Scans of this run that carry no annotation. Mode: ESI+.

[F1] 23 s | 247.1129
Mz=69.0372, intensity=79
Mz=70.0323, intensity=60
Mz=72.0487, intensity=222
Mz=83.0290, intensity=55
Mz=84.0138, intensity=468
Mz=84.0500, intensity=51
Mz=84.9981, intensity=59
Mz=85.0176, intensity=31
Mz=86.0658, intensity=1000
Mz=87.0697, intensity=46
Mz=102.0267, intensity=95
Mz=110.0435, intensity=32
Mz=113.0076, intensity=175
Mz=116.0440, intensity=225
Mz=117.0753, intensity=89
Mz=118.0588, intensity=68
Mz=130.0244, intensity=121
Mz=132.0761, intensity=94
Mz=133.0347, intensity=65
Mz=138.0671, intensity=39
Mz=148.0366, intensity=62
Mz=183.0927, intensity=171
Mz=201.1407, intensity=203
Mz=228.1175, intensity=38

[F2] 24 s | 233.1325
Mz=69.0372, intensity=56
Mz=72.0493, intensity=48
Mz=74.0276, intensity=74
Mz=84.0136, intensity=186
Mz=86.0659, intensity=1000
Mz=87.0699, intensity=48
Mz=88.0094, intensity=45
Mz=97.9942, intensity=76
Mz=99.0632, intensity=78
Mz=102.0267, intensity=95
Mz=104.0419, intensity=65
Mz=109.9958, intensity=69
Mz=110.0436, intensity=48
Mz=120.0391, intensity=55
Mz=127.0608, intensity=152
Mz=128.0227, intensity=63
Mz=129.0755, intensity=32
Mz=130.0250, intensity=35
Mz=138.0308, intensity=52
Mz=142.0599, intensity=31
Mz=144.0415, intensity=47
Mz=146.0365, intensity=152
Mz=152.0468, intensity=180
Mz=155.0578, intensity=33
Mz=172.0819, intensity=50

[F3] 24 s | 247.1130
Mz=69.0373, intensity=54
Mz=70.0326, intensity=69
Mz=72.0487, intensity=263
Mz=83.0289, intensity=58
Mz=84.0138, intensity=620
Mz=84.0501, intensity=92
Mz=84.9986, intensity=33
Mz=85.0168, intensity=48
Mz=86.0660, intensity=1000
Mz=87.0695, intensity=35
Mz=88.0095, intensity=32
Mz=102.0263, intensity=137
Mz=110.0445, intensity=52
Mz=113.0070, intensity=84
Mz=116.0438, intensity=113
Mz=117.0766, intensity=54
Mz=118.0595, intensity=115
Mz=128.0803, intensity=35
Mz=129.0777, intensity=74
Mz=130.0246, intensity=85
Mz=130.0628, intensity=35
Mz=131.0333, intensity=39
Mz=132.0769, intensity=244
Mz=133.0351, intensity=38
Mz=138.0661, intensity=82
Mz=139.0641, intensity=31
Mz=144.0791, intensity=33
Mz=147.0520, intensity=37
Mz=148.0378, intensity=38
Mz=182.1015, intensity=54
Mz=183.0926, intensity=322
Mz=184.0767, intensity=33
Mz=200.1095, intensity=47
Mz=201.1404, intensity=90
Mz=229.0993, intensity=49

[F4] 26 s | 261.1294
Mz=69.0369, intensity=40
Mz=84.0138, intensity=185
Mz=84.0501, intensity=211
Mz=84.9978, intensity=474
Mz=86.0010, intensity=30
Mz=86.0659, intensity=1000
Mz=87.0696, intensity=40
Mz=102.0266, intensity=76
Mz=103.0103, intensity=45
Mz=130.0242, intensity=275
Mz=131.0311, intensity=51
Mz=132.0768, intensity=162
Mz=144.0781, intensity=90
Mz=147.0523, intensity=39
Mz=148.0366, intensity=175
Mz=159.0422, intensity=32
Mz=182.0967, intensity=52
Mz=200.1089, intensity=154
Mz=203.0716, intensity=43
Mz=228.1066, intensity=39

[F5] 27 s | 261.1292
Mz=84.0134, intensity=220
Mz=84.0497, intensity=218
Mz=84.9978, intensity=1000
Mz=86.0012, intensity=34
Mz=86.0659, intensity=979
Mz=87.0689, intensity=35
Mz=101.0308, intensity=44
Mz=102.0261, intensity=108
Mz=103.0099, intensity=96
Mz=129.0751, intensity=30
Mz=130.0238, intensity=274
Mz=130.0605, intensity=37
Mz=131.0321, intensity=54
Mz=132.0757, intensity=89
Mz=144.0773, intensity=178
Mz=147.0537, intensity=32
Mz=148.0367, intensity=238
Mz=159.0426, intensity=72
Mz=182.0975, intensity=70
Mz=185.0592, intensity=36
Mz=200.1090, intensity=192
Mz=203.0715, intensity=72
Mz=228.1056, intensity=46

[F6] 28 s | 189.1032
Mz=69.0354, intensity=42
Mz=70.0323, intensity=108
Mz=72.0484, intensity=136
Mz=82.0351, intensity=52
Mz=83.0297, intensity=41
Mz=84.0502, intensity=361
Mz=85.0546, intensity=55
Mz=86.0296, intensity=49
Mz=86.0658, intensity=1000
Mz=87.0681, intensity=41
Mz=88.0106, intensity=36
Mz=93.0402, intensity=38
Mz=100.0479, intensity=40
Mz=103.0261, intensity=64
Mz=110.0442, intensity=235
Mz=110.9799, intensity=49
Mz=120.0539, intensity=105
Mz=129.0768, intensity=35
Mz=130.0383, intensity=35
Mz=130.0617, intensity=70
Mz=139.0624, intensity=45
Mz=142.0990, intensity=114
Mz=144.0759, intensity=187

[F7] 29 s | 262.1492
Mz=72.0482, intensity=39
Mz=84.0139, intensity=106
Mz=84.0498, intensity=109
Mz=84.9978, intensity=1000
Mz=86.0011, intensity=36
Mz=86.0659, intensity=187
Mz=103.0109, intensity=115
Mz=129.0768, intensity=33
Mz=130.0243, intensity=56
Mz=131.0318, intensity=33
Mz=144.0420, intensity=208
Mz=144.0777, intensity=174
Mz=148.0369, intensity=35
Mz=159.0419, intensity=76
Mz=161.0690, intensity=50
Mz=185.0595, intensity=35
Mz=200.1083, intensity=103
Mz=203.0716, intensity=90
Mz=228.1057, intensity=40
Mz=262.1489, intensity=242

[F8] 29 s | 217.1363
Mz=70.0325, intensity=248
Mz=72.0484, intensity=1000
Mz=84.0502, intensity=82
Mz=84.9978, intensity=32
Mz=86.0659, intensity=34
Mz=116.0433, intensity=487
Mz=130.0402, intensity=40
Mz=144.0770, intensity=44
Mz=146.0362, intensity=42
Mz=156.0217, intensity=31
Mz=172.0748, intensity=32

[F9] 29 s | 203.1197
Mz=69.0369, intensity=50
Mz=70.0321, intensity=100
Mz=84.0136, intensity=80
Mz=84.0503, intensity=358
Mz=84.9990, intensity=40
Mz=86.0655, intensity=1000
Mz=87.0698, intensity=46
Mz=98.0674, intensity=41
Mz=103.0254, intensity=48
Mz=110.0424, intensity=78
Mz=120.0532, intensity=71
Mz=124.0143, intensity=36
Mz=128.0224, intensity=80
Mz=129.0219, intensity=44
Mz=129.0767, intensity=51
Mz=130.0401, intensity=200
Mz=130.0617, intensity=37
Mz=131.0434, intensity=32
Mz=144.0764, intensity=142
Mz=145.0518, intensity=32
Mz=145.0805, intensity=34
Mz=155.0368, intensity=44
Mz=157.0521, intensity=100
Mz=158.0953, intensity=47
Mz=172.0867, intensity=38
Mz=174.0548, intensity=206
Mz=186.0213, intensity=72

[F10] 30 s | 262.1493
Mz=72.0482, intensity=117
Mz=84.0137, intensity=349
Mz=84.0502, intensity=255
Mz=84.9974, intensity=1000
Mz=86.0659, intensity=373
Mz=102.0268, intensity=53
Mz=103.0095, intensity=71
Mz=110.0438, intensity=64
Mz=116.0434, intensity=89
Mz=120.0540, intensity=80
Mz=129.0547, intensity=38
Mz=129.0756, intensity=68
Mz=130.0242, intensity=80
Mz=130.0615, intensity=66
Mz=131.0316, intensity=34
Mz=144.0417, intensity=911
Mz=144.0775, intensity=225
Mz=145.0452, intensity=42
Mz=145.0827, intensity=31
Mz=148.0363, intensity=33
Mz=157.1115, intensity=55
Mz=159.0423, intensity=58
Mz=161.0690, intensity=152
Mz=185.0604, intensity=31
Mz=190.0509, intensity=31
Mz=200.1088, intensity=71
Mz=203.0714, intensity=73
Mz=262.1490, intensity=140

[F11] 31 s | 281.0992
Mz=103.0258, intensity=106
Mz=120.0539, intensity=1000
Mz=121.0573, intensity=76
Mz=136.0368, intensity=175

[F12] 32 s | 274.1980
Mz=70.0328, intensity=197
Mz=72.0483, intensity=73
Mz=84.0133, intensity=71
Mz=84.0500, intensity=575
Mz=84.9985, intensity=33
Mz=85.0543, intensity=55
Mz=86.0661, intensity=341
Mz=88.0809, intensity=99
Mz=98.0314, intensity=35
Mz=110.0437, intensity=45
Mz=111.0286, intensity=34
Mz=112.0583, intensity=35
Mz=114.0270, intensity=35
Mz=116.0433, intensity=90
Mz=120.0528, intensity=35
Mz=127.0595, intensity=39
Mz=128.0795, intensity=45
Mz=129.0765, intensity=365
Mz=130.0249, intensity=67
Mz=136.0366, intensity=460
Mz=140.0099, intensity=44
Mz=141.0791, intensity=51
Mz=144.0775, intensity=1000
Mz=145.0801, intensity=42
Mz=156.0442, intensity=131
Mz=157.0518, intensity=46
Mz=157.0775, intensity=37
Mz=159.0915, intensity=58
Mz=161.1059, intensity=265
Mz=173.0705, intensity=78
Mz=173.1055, intensity=174
Mz=175.0969, intensity=59
Mz=188.0710, intensity=271
Mz=201.1040, intensity=104
Mz=215.1218, intensity=38
Mz=274.1993, intensity=35

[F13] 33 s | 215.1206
Mz=70.0324, intensity=310
Mz=72.0485, intensity=482
Mz=84.0493, intensity=46
Mz=86.0650, intensity=74
Mz=110.0436, intensity=70
Mz=116.0434, intensity=1000
Mz=130.0618, intensity=33

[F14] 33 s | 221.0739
Mz=86.0658, intensity=259
Mz=130.0394, intensity=776
Mz=131.0427, intensity=52
Mz=132.0190, intensity=812
Mz=132.0768, intensity=84
Mz=133.0228, intensity=52
Mz=157.0528, intensity=322
Mz=158.0371, intensity=1000
Mz=159.0402, intensity=60
Mz=173.1068, intensity=39
Mz=175.0649, intensity=257

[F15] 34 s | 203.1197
Mz=69.0359, intensity=61
Mz=70.0326, intensity=42
Mz=72.0481, intensity=82
Mz=84.0123, intensity=32
Mz=84.0498, intensity=68
Mz=86.0658, intensity=1000
Mz=87.0689, intensity=47
Mz=98.0667, intensity=42
Mz=103.0270, intensity=47
Mz=110.0444, intensity=73
Mz=116.0435, intensity=33
Mz=120.0541, intensity=122
Mz=125.0459, intensity=35
Mz=130.0392, intensity=32
Mz=130.0704, intensity=33
Mz=132.0771, intensity=247
Mz=144.0420, intensity=32
Mz=158.0689, intensity=30
Mz=158.0932, intensity=61
Mz=175.0949, intensity=49

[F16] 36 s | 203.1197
Mz=69.0377, intensity=53
Mz=70.0323, intensity=77
Mz=72.0484, intensity=577
Mz=84.0499, intensity=158
Mz=86.0659, intensity=1000
Mz=87.0702, intensity=36
Mz=104.0416, intensity=66
Mz=110.0435, intensity=49
Mz=120.0537, intensity=82
Mz=130.0392, intensity=62
Mz=132.0755, intensity=211
Mz=157.1101, intensity=31
Mz=158.0953, intensity=73
Mz=175.0925, intensity=30

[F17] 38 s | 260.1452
Mz=83.0296, intensity=341
Mz=84.0137, intensity=1000
Mz=85.0167, intensity=39
Mz=86.0659, intensity=659
Mz=87.0686, intensity=34
Mz=94.0118, intensity=35
Mz=101.0419, intensity=69
Mz=102.0263, intensity=73
Mz=129.0408, intensity=114
Mz=132.0762, intensity=422
Mz=134.0341, intensity=33
Mz=135.0424, intensity=264
Mz=143.0934, intensity=31
Mz=144.0415, intensity=50
Mz=147.0529, intensity=40
Mz=152.0832, intensity=42
Mz=162.0535, intensity=36
Mz=196.1247, intensity=199
Mz=197.1086, intensity=414
Mz=198.1102, intensity=34
Mz=200.9348, intensity=46
Mz=202.9329, intensity=48
Mz=213.9673, intensity=95
Mz=215.9660, intensity=74
Mz=242.1333, intensity=446
Mz=243.1184, intensity=73

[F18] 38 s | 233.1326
Mz=74.0278, intensity=829
Mz=84.0139, intensity=87
Mz=84.0497, intensity=59
Mz=84.9977, intensity=1000
Mz=86.0018, intensity=72
Mz=86.0660, intensity=691
Mz=93.0403, intensity=39
Mz=101.0424, intensity=35
Mz=103.0261, intensity=250
Mz=120.0542, intensity=967
Mz=126.1033, intensity=33
Mz=130.0592, intensity=31
Mz=132.0763, intensity=397
Mz=142.0985, intensity=105
Mz=143.0945, intensity=41
Mz=144.0785, intensity=97
Mz=169.1115, intensity=96
Mz=173.0603, intensity=78
Mz=187.1234, intensity=126

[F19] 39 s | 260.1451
Mz=72.0489, intensity=60
Mz=83.0294, intensity=151
Mz=84.0137, intensity=1000
Mz=85.0168, intensity=48
Mz=86.0659, intensity=612
Mz=87.0694, intensity=48
Mz=101.0422, intensity=33
Mz=102.0265, intensity=214
Mz=129.0404, intensity=46
Mz=132.0764, intensity=401
Mz=133.0798, intensity=33
Mz=135.0427, intensity=108
Mz=141.0414, intensity=34
Mz=143.0932, intensity=34
Mz=144.0413, intensity=158
Mz=147.0525, intensity=40
Mz=152.0834, intensity=32
Mz=162.0533, intensity=92
Mz=196.1248, intensity=66
Mz=197.1085, intensity=328
Mz=198.1128, intensity=38
Mz=213.9677, intensity=38
Mz=242.1327, intensity=99
Mz=243.1180, intensity=57

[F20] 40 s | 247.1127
Mz=69.0368, intensity=39
Mz=69.9956, intensity=78
Mz=85.0087, intensity=50
Mz=86.0661, intensity=992
Mz=87.0690, intensity=36
Mz=88.0090, intensity=388
Mz=97.9945, intensity=84
Mz=100.0109, intensity=34
Mz=109.9954, intensity=416
Mz=113.0801, intensity=598
Mz=114.0816, intensity=34
Mz=124.0128, intensity=130
Mz=132.0761, intensity=307
Mz=138.0654, intensity=51
Mz=141.0774, intensity=1000
Mz=142.0815, intensity=55
Mz=155.0957, intensity=45
Mz=156.0795, intensity=174
Mz=166.0635, intensity=351
Mz=167.0665, intensity=36
Mz=169.0750, intensity=36
Mz=183.0919, intensity=41
Mz=184.0763, intensity=53
Mz=187.0861, intensity=99
Mz=201.1040, intensity=136
Mz=212.0730, intensity=65

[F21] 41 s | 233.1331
Mz=74.0277, intensity=185
Mz=84.9977, intensity=1000
Mz=86.0020, intensity=34
Mz=86.0659, intensity=304
Mz=120.0542, intensity=135
Mz=132.0768, intensity=73
Mz=144.0784, intensity=73
Mz=173.0588, intensity=72

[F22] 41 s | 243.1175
Mz=84.0137, intensity=295
Mz=84.0497, intensity=42
Mz=86.0658, intensity=349
Mz=88.0100, intensity=53
Mz=97.9944, intensity=34
Mz=103.0254, intensity=30
Mz=105.0414, intensity=1000
Mz=106.0453, intensity=49
Mz=109.9955, intensity=77
Mz=113.0792, intensity=102
Mz=122.0694, intensity=144
Mz=132.0769, intensity=81
Mz=141.0778, intensity=150
Mz=156.0786, intensity=33
Mz=166.0635, intensity=41
Mz=197.1087, intensity=36

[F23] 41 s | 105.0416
Mz=77.0072, intensity=1000
Mz=78.0107, intensity=70
Mz=79.0240, intensity=229
Mz=95.0194, intensity=357
Mz=96.0250, intensity=53
Mz=103.0251, intensity=594
Mz=105.0414, intensity=355

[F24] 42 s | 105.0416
Mz=77.0077, intensity=1000
Mz=78.0100, intensity=122
Mz=79.0231, intensity=133
Mz=89.0101, intensity=38
Mz=95.0205, intensity=122
Mz=102.0189, intensity=61
Mz=103.0264, intensity=287
Mz=105.0410, intensity=200

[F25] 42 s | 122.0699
Mz=77.0068, intensity=570
Mz=78.0109, intensity=35
Mz=79.0228, intensity=365
Mz=80.0256, intensity=31
Mz=95.0198, intensity=249
Mz=103.0258, intensity=692
Mz=104.0292, intensity=87
Mz=105.0166, intensity=360
Mz=105.0415, intensity=1000
Mz=106.0449, intensity=134

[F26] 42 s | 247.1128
Mz=69.9962, intensity=93
Mz=84.0494, intensity=39
Mz=85.0094, intensity=52
Mz=86.0657, intensity=937
Mz=87.0697, intensity=40
Mz=88.0088, intensity=369
Mz=96.0508, intensity=51
Mz=97.9953, intensity=143
Mz=100.0116, intensity=50
Mz=105.0417, intensity=167
Mz=109.9958, intensity=477
Mz=113.0796, intensity=563
Mz=124.0133, intensity=127
Mz=132.0762, intensity=411
Mz=138.0665, intensity=51
Mz=141.0778, intensity=1000
Mz=142.0810, intensity=120
Mz=155.0948, intensity=69
Mz=156.0788, intensity=232
Mz=166.0644, intensity=323
Mz=167.0665, intensity=45
Mz=169.0757, intensity=38
Mz=183.0911, intensity=51
Mz=184.0763, intensity=65
Mz=187.0873, intensity=90
Mz=201.1049, intensity=178
Mz=202.1074, intensity=35
Mz=212.0745, intensity=45

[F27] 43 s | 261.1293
Mz=84.0136, intensity=1000
Mz=84.9974, intensity=53
Mz=85.0169, intensity=49
Mz=86.0660, intensity=691
Mz=87.0700, intensity=37
Mz=102.0265, intensity=222
Mz=129.0397, intensity=53
Mz=132.0766, intensity=488
Mz=141.0406, intensity=35
Mz=144.0409, intensity=52
Mz=197.1086, intensity=403
Mz=243.1167, intensity=49

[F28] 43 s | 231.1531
Mz=69.0371, intensity=101
Mz=70.0330, intensity=62
Mz=74.0280, intensity=68
Mz=84.9978, intensity=675
Mz=86.0013, intensity=44
Mz=86.0659, intensity=1000
Mz=87.0698, intensity=38
Mz=116.0438, intensity=118
Mz=144.0766, intensity=57

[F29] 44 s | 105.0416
Mz=77.0066, intensity=1000
Mz=78.0093, intensity=106
Mz=79.0226, intensity=162
Mz=95.0206, intensity=187
Mz=103.0265, intensity=443
Mz=105.0407, intensity=185

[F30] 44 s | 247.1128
Mz=69.9958, intensity=69
Mz=84.0496, intensity=45
Mz=85.0096, intensity=50
Mz=86.0658, intensity=955
Mz=87.0259, intensity=31
Mz=87.0693, intensity=75
Mz=88.0090, intensity=371
Mz=96.0516, intensity=75
Mz=97.9942, intensity=107
Mz=100.0099, intensity=48
Mz=105.0411, intensity=292
Mz=109.9954, intensity=469
Mz=113.0801, intensity=587
Mz=122.0701, intensity=50
Mz=124.0123, intensity=97
Mz=132.0763, intensity=418
Mz=138.0666, intensity=88
Mz=141.0774, intensity=1000
Mz=152.0476, intensity=33
Mz=156.0789, intensity=184
Mz=158.0382, intensity=39
Mz=166.0633, intensity=227
Mz=183.0923, intensity=39
Mz=184.0766, intensity=45
Mz=187.0870, intensity=66
Mz=201.1041, intensity=190
Mz=212.0748, intensity=49

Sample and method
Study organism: Several mushrooms species
MS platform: impact HD
Material: mushroom fruiting body tissue
Setting: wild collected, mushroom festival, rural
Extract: methanol
Title: Mount Pisgah Mushrooms 2019 Samples
